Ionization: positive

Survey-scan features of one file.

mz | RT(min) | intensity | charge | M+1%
128.953 | 4.81 | 4.4e1 | - | -
596.176 | 4.81 | 2.7e1 | - | -
758.361 | 4.82 | 1.6e1 | - | -
154.989 | 4.83 | 1.2e1 | - | -
165.053 | 4.84 | 3.5e1 | - | -
110.019 | 4.84 | 1.4e1 | - | -
1655.346 | 4.85 | 4.7e1 | - | -
1654.350 | 4.85 | 2.4e1 | - | -
624.274 | 4.85 | 2.1e1 | - | -
763.201 | 4.85 | 1.3e1 | - | -
833.206 | 4.85 | 3.4e1 | - | -
812.683 | 4.85 | 3.0e1 | 1 | 74
840.153 | 4.85 | 1.8e1 | - | -
1624.363 | 4.86 | 3.4e1 | - | -
1602.446 | 4.86 | 2.7e1 | - | -
1018.208 | 4.86 | 1.2e1 | - | -
209.158 | 4.86 | 1.1e1 | - | -
1541.426 | 4.87 | 3.3e1 | 1 | 94
1594.333 | 4.88 | 3.6e1 | - | -
770.200 | 4.89 | 4.7e1 | - | -
1596.342 | 4.89 | 3.0e1 | - | -
156.968 | 4.89 | 8.1e0 | - | -
625.166 | 4.90 | 3.0e1 | - | -
708.105 | 4.90 | 1.5e1 | - | -
463.119 | 4.91 | 3.5e1 | - | -
186.956 | 4.91 | 2.8e1 | - | -
169.977 | 4.92 | 1.8e1 | - | -
158.003 | 4.93 | 2.1e1 | - | -
100.513 | 4.93 | 6.1e0 | - | -
128.954 | 4.94 | 3.8e1 | - | -
717.202 | 4.95 | 1.8e1 | - | -
719.196 | 4.95 | 1.1e1 | - | -
581.149 | 4.96 | 3.2e1 | - | -
596.173 | 4.96 | 2.5e1 | - | -
112.961 | 4.96 | 1.1e1 | - | -
273.168 | 4.96 | 1.1e1 | - | -
127.041 | 4.96 | 6.1e0 | - | -
495.137 | 4.97 | 3.6e1 | - | -
115.966 | 4.97 | 1.2e1 | - | -
102.019 | 4.97 | 9.4e0 | - | -
371.107 | 4.97 | 7.1e0 | - | -
113.967 | 4.98 | 4.6e1 | - | -
355.116 | 4.98 | 4.2e1 | - | -
100.505 | 4.99 | 9.1e0 | - | -
624.279 | 5.00 | 2.9e1 | - | -
158.003 | 5.00 | 2.0e1 | - | -
128.952 | 5.01 | 4.2e1 | - | -
741.199 | 5.01 | 1.8e1 | - | -
143.038 | 5.01 | 5.4e0 | - | -
594.278 | 5.01 | 4.1e1 | - | -
510.232 | 5.02 | 4.5e1 | - | -
141.964 | 5.04 | 3.0e1 | - | -
661.183 | 5.04 | 1.0e1 | - | -
158.009 | 5.05 | 1.5e1 | - | -
241.890 | 5.06 | 9.1e0 | - | -
112.956 | 5.07 | 1.1e1 | - | -
112.016 | 5.07 | 2.4e1 | - | -
589.184 | 5.07 | 1.7e1 | - | -
689.212 | 5.08 | 1.8e1 | - | -
509.126 | 5.09 | 4.5e1 | - | -
145.047 | 5.10 | 1.1e1 | - | -
447.186 | 5.11 | 4.7e1 | - | -
351.076 | 5.11 | 3.8e1 | - | -
442.226 | 5.11 | 3.3e1 | - | -
307.101 | 5.12 | 2.8e1 | - | -
581.173 | 5.12 | 6.1e0 | - | -
128.953 | 5.12 | 4.7e1 | - | -
358.267 | 5.12 | 1.6e1 | - | -
114.973 | 5.13 | 1.1e1 | - | -
804.238 | 5.14 | 1.3e1 | - | -
186.957 | 5.16 | 3.9e1 | - | -
100.506 | 5.16 | 7.1e0 | - | -
141.960 | 5.18 | 3.6e1 | - | -
640.192 | 5.18 | 1.7e1 | - | -
503.191 | 5.19 | 2.6e1 | - | -
433.116 | 5.20 | 4.5e1 | - | -
128.950 | 5.20 | 3.8e1 | - | -
158.007 | 5.20 | 2.0e1 | - | -
619.249 | 5.20 | 9.4e0 | - | -
357.135 | 5.22 | 4.1e1 | - | -
139.990 | 5.22 | 7.1e0 | - | -
209.157 | 5.23 | 2.3e1 | - | -
778.274 | 5.23 | 1.6e1 | - | -
333.213 | 5.23 | 1.3e1 | - | -
339.122 | 5.23 | 1.2e1 | - | -
117.936 | 5.23 | 1.0e1 | - | -
231.974 | 5.23 | 7.0e0 | - | -
105.035 | 5.23 | 3.0e1 | - | -
123.046 | 5.23 | 2.8e1 | - | -
743.267 | 5.23 | 1.3e1 | - | -
290.010 | 5.23 | 1.1e1 | - | -
550.248 | 5.25 | 2.2e1 | - | -
130.008 | 5.25 | 7.1e0 | - | -
114.971 | 5.25 | 7.1e0 | - | -
140.995 | 5.25 | 6.1e0 | - | -
891.191 | 5.26 | 3.4e1 | - | -
149.024 | 5.26 | 2.7e1 | - | -
111.986 | 5.26 | 1.5e1 | - | -
163.042 | 5.26 | 9.1e0 | - | -
154.994 | 5.27 | 1.5e1 | - | -
158.002 | 5.27 | 1.4e1 | - | -
115.962 | 5.28 | 9.5e0 | - | -
241.882 | 5.28 | 5.1e0 | - | -
452.001 | 5.29 | 1.7e1 | - | -
713.223 | 5.29 | 1.3e1 | - | -
469.043 | 5.29 | 2.2e1 | - | -
523.256 | 5.29 | 1.3e1 | - | -
1010.208 | 5.29 | 1.0e1 | - | -
610.083 | 5.29 | 9.1e0 | - | -
999.237 | 5.30 | 1.6e1 | - | -
492.504 | 5.30 | 1.4e1 | - | -
757.204 | 5.31 | 3.7e1 | - | -
741.173 | 5.31 | 1.1e1 | - | -
171.999 | 5.31 | 9.3e0 | - | -
110.019 | 5.33 | 1.8e1 | - | -
625.154 | 5.33 | 5.1e0 | - | -
195.140 | 5.35 | 4.3e1 | - | -
801.232 | 5.35 | 2.0e1 | - | -
159.964 | 5.35 | 1.1e1 | - | -
114.977 | 5.35 | 7.7e0 | - | -
112.965 | 5.36 | 1.3e1 | - | -
196.139 | 5.36 | 5.1e0 | - | -
313.102 | 5.37 | 1.0e1 | - | -
867.289 | 5.38 | 1.0e1 | - | -
815.202 | 5.38 | 9.1e0 | - | -
236.941 | 5.38 | 8.1e0 | - | -
111.520 | 5.39 | 1.1e1 | - | -
156.973 | 5.39 | 1.1e1 | - | -
128.954 | 5.40 | 4.7e1 | - | -
141.961 | 5.40 | 3.3e1 | - | -
171.997 | 5.40 | 1.4e1 | - | -
897.268 | 5.40 | 6.1e0 | - | -
111.019 | 5.41 | 4.8e1 | - | -
154.989 | 5.41 | 1.1e1 | - | -
100.511 | 5.42 | 1.4e1 | - | -
479.103 | 5.43 | 1.0e1 | - | -
117.960 | 5.43 | 7.1e0 | - | -
159.961 | 5.44 | 1.2e1 | - | -
110.018 | 5.45 | 1.8e1 | - | -
128.953 | 5.45 | 4.6e1 | - | -
158.002 | 5.45 | 2.1e1 | - | -
130.009 | 5.45 | 6.8e0 | - | -
508.085 | 5.46 | 8.1e0 | - | -
141.959 | 5.47 | 3.5e1 | - | -
491.119 | 5.47 | 2.6e1 | - | -
112.013 | 5.47 | 1.9e1 | - | -
209.077 | 5.47 | 9.6e0 | - | -
211.094 | 5.47 | 7.1e0 | - | -
741.203 | 5.48 | 2.0e1 | - | -
625.150 | 5.49 | 5.1e0 | - | -
805.271 | 5.50 | 9.9e0 | - | -
111.519 | 5.50 | 8.1e0 | - | -
182.981 | 5.51 | 1.3e1 | - | -
112.016 | 5.53 | 2.5e1 | - | -
746.206 | 5.54 | 3.8e1 | - | -
692.225 | 5.54 | 2.4e1 | - | -
177.053 | 5.54 | 1.9e1 | - | -
641.187 | 5.54 | 1.6e1 | - | -
695.188 | 5.55 | 6.1e0 | - | -
835.268 | 5.56 | 2.9e1 | - | -
182.986 | 5.56 | 1.3e1 | - | -
143.039 | 5.56 | 5.1e0 | - | -
202.953 | 5.56 | 5.1e0 | - | -
143.959 | 5.57 | 9.1e0 | - | -
131.968 | 5.57 | 5.1e0 | - | -
234.996 | 5.59 | 1.2e1 | - | -
112.962 | 5.60 | 1.4e1 | - | -
743.237 | 5.61 | 1.2e1 | - | -
186.960 | 5.62 | 4.2e1 | - | -
258.886 | 5.62 | 8.1e0 | - | -
171.997 | 5.62 | 1.5e1 | - | -
100.509 | 5.62 | 1.4e1 | - | -
491.124 | 5.63 | 1.5e1 | - | -
114.974 | 5.63 | 1.3e1 | - | -
563.285 | 5.64 | 2.0e1 | - | -
599.301 | 5.65 | 3.6e1 | - | -
249.108 | 5.65 | 1.2e1 | - | -
805.278 | 5.65 | 8.1e0 | - | -
102.019 | 5.67 | 1.1e1 | - | -
126.969 | 5.67 | 4.4e0 | - | -
130.010 | 5.67 | 1.2e1 | - | -
128.952 | 5.68 | 4.7e1 | - | -
997.290 | 5.68 | 1.1e1 | - | -
815.214 | 5.70 | 6.1e0 | - | -
112.018 | 5.72 | 2.9e1 | - | -
768.310 | 5.73 | 1.2e1 | - | -
149.958 | 5.73 | 9.1e0 | - | -
184.983 | 5.74 | 9.1e0 | - | -
141.963 | 5.75 | 4.1e1 | - | -
145.935 | 5.75 | 1.3e1 | - | -
681.221 | 5.75 | 7.1e0 | - | -
110.017 | 5.76 | 1.3e1 | - | -
331.079 | 5.77 | 3.0e1 | - | -
117.967 | 5.77 | 7.1e0 | - | -
493.129 | 5.78 | 2.3e1 | - | -
171.996 | 5.78 | 1.2e1 | - | -
236.176 | 5.78 | 7.1e0 | - | -
102.034 | 5.78 | 6.2e0 | - | -
182.986 | 5.82 | 1.3e1 | - | -
128.948 | 5.83 | 3.5e1 | - | -
754.255 | 5.83 | 3.2e1 | - | -
757.238 | 5.83 | 9.4e0 | - | -
236.939 | 5.83 | 8.1e0 | - | -
140.965 | 5.83 | 4.2e0 | - | -
759.210 | 5.84 | 1.9e1 | - | -
177.055 | 5.84 | 1.7e1 | - | -
720.221 | 5.84 | 1.2e1 | - | -
924.953 | 5.84 | 5.1e0 | - | -
110.020 | 5.84 | 1.7e1 | - | -
115.965 | 5.84 | 1.6e1 | - | -
114.973 | 5.85 | 1.1e1 | - | -
165.022 | 5.85 | 1.1e1 | - | -
111.517 | 5.85 | 9.1e0 | - | -
227.026 | 5.86 | 3.1e1 | - | -
141.959 | 5.87 | 4.4e1 | - | -
831.236 | 5.89 | 2.7e1 | - | -
121.029 | 5.89 | 2.4e1 | - | -
233.991 | 5.89 | 2.3e1 | - | -
250.986 | 5.90 | 1.4e1 | - | -
165.981 | 5.90 | 9.1e0 | - | -
143.962 | 5.90 | 5.2e0 | - | -
359.153 | 5.91 | 1.1e1 | - | -
527.155 | 5.92 | 2.4e1 | - | -
358.143 | 5.93 | 4.5e1 | - | -
184.984 | 5.94 | 9.1e0 | - | -
429.117 | 5.95 | 1.0e1 | - | -
411.039 | 5.95 | 6.1e0 | - | -
139.988 | 5.95 | 1.4e1 | - | -
100.509 | 5.95 | 1.3e1 | - | -
186.958 | 5.96 | 4.1e1 | - | -
141.959 | 5.98 | 3.6e1 | - | -
110.019 | 5.99 | 2.1e1 | - | -
159.963 | 6.00 | 1.5e1 | - | -
169.979 | 6.02 | 1.8e1 | - | -
156.975 | 6.02 | 1.2e1 | - | -
158.008 | 6.04 | 1.8e1 | - | -
775.205 | 6.05 | 4.4e1 | - | -
1048.110 | 6.05 | 8.1e0 | - | -
100.011 | 6.05 | 6.1e0 | - | -
698.194 | 6.06 | 8.7e0 | - | -
331.084 | 6.07 | 2.3e1 | - | -
117.939 | 6.07 | 9.1e0 | - | -
353.088 | 6.08 | 2.8e1 | - | -
112.018 | 6.10 | 2.5e1 | - | -
822.292 | 6.10 | 7.1e0 | - | -
177.052 | 6.10 | 5.1e0 | - | -
671.190 | 6.11 | 3.1e1 | - | -
817.263 | 6.11 | 1.1e1 | - | -
111.986 | 6.12 | 1.8e1 | - | -
112.959 | 6.13 | 1.3e1 | - | -
111.521 | 6.13 | 9.0e0 | - | -
778.240 | 6.14 | 9.1e0 | - | -
211.132 | 6.15 | 2.1e1 | - | -
171.992 | 6.15 | 1.7e1 | - | -
149.948 | 6.15 | 7.1e0 | - | -
143.968 | 6.16 | 9.1e0 | - | -
236.933 | 6.16 | 6.1e0 | - | -
139.986 | 6.16 | 1.6e1 | - | -
159.963 | 6.17 | 1.7e1 | - | -
102.012 | 6.17 | 6.8e0 | - | -
147.967 | 6.19 | 8.1e0 | - | -
112.518 | 6.19 | 6.1e0 | - | -
114.076 | 6.19 | 5.9e0 | - | -
110.015 | 6.20 | 1.6e1 | - | -
169.977 | 6.20 | 1.5e1 | - | -
802.226 | 6.20 | 6.1e0 | - | -
796.270 | 6.22 | 1.2e1 | - | -
111.517 | 6.22 | 1.1e1 | - | -
139.979 | 6.22 | 1.2e1 | - | -
114.968 | 6.22 | 1.0e1 | - | -
115.076 | 6.24 | 1.7e1 | - | -
141.961 | 6.25 | 3.4e1 | - | -
258.911 | 6.25 | 7.1e0 | - | -
112.958 | 6.26 | 1.6e1 | - | -
112.015 | 6.27 | 3.0e1 | - | -
156.969 | 6.27 | 1.0e1 | - | -
111.985 | 6.28 | 1.8e1 | - | -
169.979 | 6.28 | 1.5e1 | - | -
110.019 | 6.29 | 2.5e1 | - | -
399.199 | 6.29 | 2.5e1 | - | -
197.155 | 6.30 | 1.9e1 | - | -
159.968 | 6.30 | 1.9e1 | - | -
113.013 | 6.30 | 5.1e0 | - | -
431.139 | 6.31 | 3.4e1 | - | -
714.284 | 6.31 | 2.4e1 | - | -
154.988 | 6.32 | 1.9e1 | - | -
209.153 | 6.32 | 1.8e1 | - | -
257.229 | 6.32 | 1.4e1 | - | -
158.004 | 6.33 | 2.0e1 | - | -
670.191 | 6.33 | 2.4e1 | - | -
111.524 | 6.33 | 1.2e1 | - | -
199.984 | 6.35 | 8.1e0 | - | -
139.992 | 6.36 | 1.3e1 | - | -
417.072 | 6.38 | 2.9e1 | - | -
745.199 | 6.38 | 1.3e1 | - | -
892.186 | 6.38 | 1.1e1 | - | -
177.057 | 6.38 | 4.1e1 | - | -
1579.476 | 6.38 | 2.4e1 | - | -
806.678 | 6.38 | 1.9e1 | - | -
114.972 | 6.38 | 1.5e1 | - | -
145.930 | 6.38 | 1.4e1 | - | -
141.963 | 6.39 | 4.4e1 | - | -
803.199 | 6.39 | 3.0e1 | - | -
1539.451 | 6.39 | 2.1e1 | - | -
111.985 | 6.39 | 2.0e1 | - | -
822.254 | 6.39 | 1.2e1 | - | -
547.288 | 6.40 | 3.6e1 | - | -
775.221 | 6.40 | 9.6e0 | - | -
807.709 | 6.41 | 1.9e1 | - | -
656.110 | 6.41 | 1.5e1 | - | -
102.012 | 6.41 | 7.1e0 | - | -
158.002 | 6.43 | 1.8e1 | - | -
143.962 | 6.43 | 1.7e1 | - | -
182.975 | 6.43 | 1.4e1 | - | -
729.205 | 6.45 | 4.7e1 | - | -
730.193 | 6.45 | 2.4e1 | - | -
140.991 | 6.45 | 7.1e0 | - | -
111.986 | 6.47 | 1.3e1 | - | -
184.985 | 6.47 | 1.0e1 | - | -
321.181 | 6.48 | 6.1e0 | - | -
117.960 | 6.48 | 6.1e0 | - | -
143.955 | 6.49 | 1.2e1 | - | -
112.017 | 6.50 | 3.4e1 | - | -
111.980 | 6.50 | 2.1e1 | - | -
236.947 | 6.51 | 8.1e0 | - | -
111.517 | 6.51 | 8.1e0 | - | -
158.005 | 6.54 | 2.4e1 | - | -
100.017 | 6.55 | 5.1e0 | - | -
131.969 | 6.55 | 8.1e0 | - | -
169.982 | 6.59 | 1.8e1 | - | -
147.965 | 6.59 | 5.1e0 | - | -
549.307 | 6.60 | 2.6e1 | - | -
800.285 | 6.60 | 2.0e1 | - | -
315.235 | 6.60 | 3.7e1 | - | -
111.983 | 6.61 | 2.6e1 | - | -
113.017 | 6.62 | 7.1e0 | - | -
112.016 | 6.63 | 3.1e1 | - | -
112.959 | 6.63 | 1.2e1 | - | -
143.957 | 6.65 | 1.1e1 | - | -
128.951 | 6.66 | 3.9e1 | - | -
114.967 | 6.66 | 1.1e1 | - | -
301.255 | 6.66 | 1.0e1 | - | -
115.962 | 6.68 | 1.2e1 | - | -
141.963 | 6.69 | 3.7e1 | - | -
158.002 | 6.70 | 2.1e1 | - | -
111.520 | 6.70 | 9.8e0 | - | -
100.509 | 6.71 | 1.8e1 | - | -
703.259 | 6.71 | 5.1e0 | - | -
224.001 | 6.71 | 5.1e0 | - | -
557.173 | 6.73 | 2.9e1 | - | -
803.249 | 6.73 | 1.9e1 | - | -
241.884 | 6.73 | 1.3e1 | - | -
558.163 | 6.73 | 1.3e1 | - | -
114.972 | 6.75 | 1.5e1 | - | -
184.978 | 6.75 | 7.1e0 | - | -
158.006 | 6.77 | 3.6e1 | - | -
111.984 | 6.78 | 2.6e1 | - | -
675.223 | 6.78 | 7.1e0 | - | -
112.019 | 6.79 | 3.3e1 | - | -
100.011 | 6.80 | 6.1e0 | - | -
790.204 | 6.80 | 5.3e0 | - | -
142.978 | 6.81 | 6.1e0 | - | -
113.014 | 6.81 | 5.1e0 | - | -
139.988 | 6.82 | 1.5e1 | - | -
111.519 | 6.82 | 1.4e1 | - | -
140.996 | 6.83 | 7.1e0 | - | -
110.019 | 6.84 | 2.8e1 | - | -
125.979 | 6.84 | 6.1e0 | - | -
161.056 | 6.84 | 5.1e0 | - | -
110.017 | 6.85 | 2.0e1 | - | -
141.961 | 6.86 | 4.1e1 | - | -
169.978 | 6.86 | 1.5e1 | - | -
158.001 | 6.87 | 1.6e1 | - | -
112.016 | 6.88 | 3.5e1 | - | -
600.166 | 6.88 | 6.1e0 | - | -
115.967 | 6.91 | 2.4e1 | - | -
143.043 | 6.92 | 6.1e0 | - | -
112.523 | 6.93 | 5.1e0 | - | -
131.965 | 6.93 | 6.1e0 | - | -
223.986 | 6.94 | 7.1e0 | - | -
159.969 | 6.95 | 1.8e1 | - | -
100.510 | 6.96 | 1.7e1 | - | -
114.973 | 6.99 | 1.3e1 | - | -
273.189 | 6.99 | 1.3e1 | - | -
184.987 | 6.99 | 7.3e0 | - | -
631.144 | 6.99 | 1.8e1 | - | -
145.927 | 6.99 | 1.2e1 | - | -
111.984 | 7.00 | 2.7e1 | - | -
557.170 | 7.00 | 2.4e1 | - | -
616.282 | 7.00 | 1.7e1 | - | -
115.964 | 7.01 | 1.7e1 | - | -
130.008 | 7.01 | 1.1e1 | - | -
112.017 | 7.03 | 3.1e1 | - | -
601.314 | 7.04 | 1.5e1 | - | -
509.136 | 7.04 | 4.7e0 | - | -
159.962 | 7.04 | 1.6e1 | - | -
169.978 | 7.04 | 1.4e1 | - | -
100.013 | 7.04 | 5.7e0 | - | -
111.519 | 7.05 | 8.1e0 | - | -
714.058 | 7.06 | 3.5e1 | - | -
